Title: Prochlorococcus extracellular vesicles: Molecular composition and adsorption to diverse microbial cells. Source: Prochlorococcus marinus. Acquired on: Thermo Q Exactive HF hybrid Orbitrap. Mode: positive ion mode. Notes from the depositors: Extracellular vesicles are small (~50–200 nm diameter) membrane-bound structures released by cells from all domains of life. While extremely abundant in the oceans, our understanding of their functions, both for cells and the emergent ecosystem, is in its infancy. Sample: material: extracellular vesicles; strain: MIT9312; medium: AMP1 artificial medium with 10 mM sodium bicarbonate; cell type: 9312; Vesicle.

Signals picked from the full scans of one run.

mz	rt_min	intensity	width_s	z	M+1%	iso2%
91.055	0.04	4.3e6	6	-	-	-
107.049	0.04	1.9e6	4	-	-	-
97.029	0.04	1.9e6	6	-	-	-
135.117	0.04	1.9e6	6	-	-	-
81.070	0.04	1.8e6	6	-	-	-
139.112	0.04	1.3e6	6	1	11	-
137.132	0.04	1.2e6	6	1	11	-
121.065	0.04	1.2e6	6	-	-	-
153.127	0.04	1.2e6	6	1	13	-
107.086	0.04	1.2e6	6	1	10	-
111.081	0.04	1.1e6	6	-	-	-
111.044	0.04	9.4e5	6	-	-	-
119.086	0.04	9.3e5	6	1	11	-
93.070	0.04	8.7e5	6	-	-	-
121.101	0.04	7.4e5	6	1	9	-
135.080	0.04	7.3e5	6	-	-	-
105.070	0.04	6.8e5	6	-	-	-
97.065	0.05	1.6e6	5	-	-	-
95.086	0.05	1.3e6	6	-	-	-
109.101	0.05	1.1e6	6	1	8	-
83.086	0.05	7.2e5	6	-	-	-
151.112	0.05	6.9e5	6	-	-	-
219.047	0.07	2.9e6	4	1	13	-
113.060	0.07	1.4e6	7	-	-	-
214.900	0.07	8.2e5	4	-	-	-
213.283	0.07	8.2e5	4	-	-	-
214.089	0.08	7.2e8	4	1	11	5
158.027	0.08	7.1e7	4	1	6	5
141.000	0.08	2.5e7	5	1	7	4
231.116	0.08	1.8e7	4	1	10	-
124.087	0.08	1.3e7	3	-	-	-
95.050	0.08	9.4e6	4	1	7	-
212.074	0.08	9.0e6	6	-	-	-
123.079	0.08	4.3e6	3	-	-	-
84.056	0.08	3.9e6	4	-	-	-
179.093	0.08	3.2e6	3	-	-	-
163.133	0.08	3.1e6	5	1	9	-
85.040	0.08	2.7e6	4	-	-	-
112.051	0.08	2.0e6	5	-	-	-
228.069	0.08	1.5e6	5	-	-	-
100.076	0.08	1.5e6	6	-	-	-
125.071	0.08	1.1e6	5	-	-	-
98.072	0.10	7.6e6	4	-	-	-
118.065	0.10	3.3e6	4	1	12	-
99.056	0.10	2.2e6	4	-	-	-
88.076	0.11	7.6e6	4	1	4	-
90.092	0.11	6.7e6	5	-	-	-
101.071	0.11	3.3e6	4	-	-	-
126.103	0.11	3.3e6	3	-	-	-
97.076	0.11	3.1e6	4	-	-	-
103.087	0.11	1.4e6	3	-	-	-
85.077	0.11	1.4e6	10	-	-	-
113.071	0.11	1.3e6	4	-	-	-
110.072	0.11	1.2e6	4	-	-	-
127.087	0.11	1.2e6	4	-	-	-
125.082	0.11	1.1e6	4	-	-	-
99.092	0.11	1.1e6	3	-	-	-
130.098	0.11	1.0e6	3	-	-	-
115.087	0.11	9.1e5	3	-	-	-
140.082	0.11	8.2e5	4	-	-	-
87.056	0.11	7.6e5	5	-	-	-
136.062	0.11	7.5e5	13	-	-	-
102.067	0.11	7.5e5	4	-	-	-
109.076	0.11	7.1e5	5	-	-	-
144.927	0.13	1.3e7	4	1	1	7
250.892	0.13	4.4e6	3	-	-	-
290.884	0.13	3.3e6	3	-	-	-
184.920	0.13	1.9e6	4	-	-	-
446.846	0.13	1.6e6	3	-	-	-
356.856	0.13	1.6e6	3	-	-	-
396.849	0.13	1.2e6	3	-	-	-
160.901	0.13	8.6e5	5	-	-	-
102.128	0.47	1.1e6	92	-	-	-
95.061	0.73	9.0e5	95	1	6	-
234.077	1.18	1.5e6	94	-	-	-
391.094	1.64	7.7e5	94	-	-	-
312.041	1.64	6.7e5	76	-	-	-
292.014	1.65	8.3e5	93	-	-	-
250.988	1.67	3.7e6	100	1	2	-
784.523	1.70	5.5e7	6	1	43	14
812.554	1.70	1.4e7	7	1	47	15
782.508	1.70	7.7e6	6	1	41	-
810.539	1.70	7.7e6	6	1	41	-
808.524	1.70	6.1e6	5	1	44	-
789.479	1.70	3.4e6	8	1	42	12
824.518	1.70	3.1e6	5	1	49	30
733.465	1.70	2.7e6	5	1	34	10
736.512	1.70	2.7e6	5	1	38	12
547.472	1.70	2.1e6	5	1	35	-
734.497	1.70	2.0e6	5	1	40	-
798.539	1.70	1.1e6	7	1	50	-
750.492	1.70	8.8e5	5	1	35	28
817.510	1.70	8.6e5	8	1	43	16
828.550	1.70	6.8e5	7	1	46	11
780.493	1.71	1.0e7	6	1	44	-
756.492	1.71	4.0e6	6	1	43	12
796.487	1.71	3.6e6	5	1	44	-
545.456	1.71	2.5e6	5	1	34	-
806.508	1.71	1.9e6	6	1	45	-
285.242	1.71	9.1e5	6	1	17	-
